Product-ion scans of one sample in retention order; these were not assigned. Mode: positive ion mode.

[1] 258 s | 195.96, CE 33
mz	Abundance
134.00	14
135.01	6
163.19	33
163.94	100
177.06	6
177.92	6
181.58	8

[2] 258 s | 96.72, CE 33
mz	Abundance
95.83	100
96.86	75

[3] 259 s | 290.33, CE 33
mz	Abundance
228.26	100
229.37	14
272.31	11

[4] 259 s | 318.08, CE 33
mz	Abundance
167.08	8
185.02	81
247.37	61
265.07	93
283.01	100
300.36	4

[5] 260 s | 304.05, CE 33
mz	Abundance
199.12	18
285.24	8
286.86	100

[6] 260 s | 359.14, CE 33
mz	Abundance
312.35	9
313.35	100
316.40	5
317.34	26

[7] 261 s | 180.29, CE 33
mz	Abundance
131.97	11
133.01	77
134.06	100
135.07	17
162.11	6
163.03	57

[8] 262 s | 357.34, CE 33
mz	Abundance
114.93	6
132.74	5
185.09	39
195.16	31
199.04	7
236.23	5
282.22	6
295.24	7
297.25	5
310.28	9
311.27	24
312.18	100
313.05	6
315.41	7
316.25	22
321.34	14
324.19	9
325.21	14
338.45	16
339.42	39
340.43	12
347.61	6

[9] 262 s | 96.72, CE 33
mz	Abundance
95.93	100
96.94	70

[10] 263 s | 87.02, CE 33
mz	Abundance
57.06	1
69.06	1
69.96	1
86.86	100

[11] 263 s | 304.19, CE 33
mz	Abundance
199.15	22
285.23	5
286.33	19
286.95	100

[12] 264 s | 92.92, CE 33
mz	Abundance
60.70	24
74.88	2
93.09	100

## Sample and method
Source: Nicotiana tabacum
Method: LC-MS positive ion mode, Thermo LTQ
Material: leaf
Strain: White Burley
Study: M-CMV infected Nicotiana tabacum
